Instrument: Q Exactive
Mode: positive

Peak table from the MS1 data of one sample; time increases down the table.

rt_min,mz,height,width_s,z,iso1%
15.38,72.081,3.6e5,14,-,-
15.45,128.954,2.9e5,25,-,-
15.45,277.199,4.8e4,432,-,-
15.53,257.933,6.6e4,20,-,-
15.56,164.067,3.0e5,387,-,-
15.56,226.180,1.0e5,500,-,-
15.69,322.910,4.5e4,225,-,-
15.79,72.081,4.1e5,25,-,-
15.84,172.133,2.0e5,447,-,-
15.87,122.006,4.9e4,230,-,-
15.89,83.060,1.3e5,39,-,-
15.92,400.887,4.5e4,211,-,-
16.02,139.018,8.4e4,366,-,-
16.05,155.107,4.4e4,248,-,-
16.13,128.954,3.3e5,17,-,-
16.13,119.082,1.8e5,40,-,-
16.15,276.195,2.0e5,435,-,-
16.15,163.071,1.5e5,192,-,-
16.20,166.065,5.0e4,244,-,-
16.31,128.954,3.3e5,34,-,-
16.31,180.045,4.5e4,228,-,-
16.33,72.081,3.8e5,53,-,-
16.44,136.062,1.5e5,117,-,-
16.62,176.103,1.2e5,34,-,-
17.01,164.103,1.6e5,53,-,-
17.01,346.982,4.0e4,185,-,-
17.03,143.040,9.7e4,141,-,-
17.14,280.983,3.6e4,225,-,-
17.16,176.139,4.8e4,92,-,-
17.24,135.076,1.5e5,8,-,-
17.32,367.093,4.8e4,93,-,-
17.34,351.937,9.4e4,172,-,-
17.37,274.994,6.8e4,146,-,-
17.37,221.017,4.1e4,194,-,-
17.45,375.937,6.5e4,186,-,-
17.47,191.128,1.4e5,589,-,-
17.47,273.960,5.7e4,117,-,-
17.50,179.035,6.2e4,71,-,-
17.50,103.955,5.2e4,113,-,-
17.52,124.041,3.6e4,90,-,-
17.55,452.880,4.3e4,172,-,-
17.55,378.900,4.0e4,130,-,-
17.78,143.040,1.2e5,47,-,-
17.84,297.960,7.6e4,132,-,-
17.89,374.903,1.0e5,124,-,-
17.89,197.017,8.3e4,165,-,-
17.89,438.841,3.7e4,51,-,-
17.89,119.040,3.6e4,78,-,-
17.99,186.944,1.6e5,50,1,17
17.99,296.926,8.0e4,45,-,-
17.99,203.956,3.6e4,82,-,-
18.02,144.928,2.0e5,54,-,-
18.02,202.922,7.0e4,37,-,-
18.02,164.930,5.3e4,45,-,-
18.02,218.949,5.1e4,11,-,-
18.02,362.897,4.6e4,14,-,-
18.04,226.936,1.6e5,11,1,12
18.04,184.889,5.6e4,31,-,-
18.04,290.884,5.1e4,9,-,-
18.04,224.881,5.0e4,11,-,-
18.04,268.893,4.8e4,11,-,-
18.04,290.853,4.0e4,9,-,-
18.04,308.886,3.5e4,11,-,-
18.07,292.908,1.1e5,11,-,-
18.07,464.844,7.2e4,9,-,-
18.07,398.872,6.2e4,9,-,-
18.07,570.809,4.9e4,8,-,-
18.15,158.165,1.4e5,88,-,-
18.15,75.055,8.3e4,251,-,-
18.15,175.090,4.7e4,492,-,-
18.17,203.223,4.3e4,20,-,-
18.20,130.958,3.6e5,5,-,-
18.20,327.008,1.1e5,510,-,-
18.20,103.955,6.3e4,35,-,-
18.20,897.756,4.1e4,9,-,-
18.22,140.972,1.7e5,19,-,-
18.27,84.963,2.3e5,6,-,-
18.27,128.800,1.1e5,9,-,-
18.27,286.928,7.4e4,10,-,-
18.30,101.060,8.8e4,24,-,-
18.32,340.902,1.7e5,6,-,-
18.32,168.952,1.3e5,9,-,-
18.32,433.331,1.1e5,513,-,-
18.32,210.943,7.0e4,9,-,-
18.32,82.089,6.4e4,9,-,-
18.34,532.833,1.5e5,12,-,-
18.34,275.033,1.4e5,7,-,-
18.34,209.942,1.4e5,15,-,-
18.37,274.897,4.7e5,26,-,-
18.37,84.963,2.9e5,6,-,-
18.37,168.953,2.6e5,32,-,-
18.37,719.303,1.6e5,16,-,-
18.37,919.737,1.3e5,13,-,-
18.37,70.754,1.2e5,9,-,-
18.37,215.125,1.1e5,15,-,-
18.39,561.828,4.6e5,19,-,-
18.39,583.810,3.6e5,22,-,-
18.39,625.801,2.8e5,9,-,-
18.39,466.887,2.3e5,29,-,-
18.39,981.738,2.0e5,16,-,-
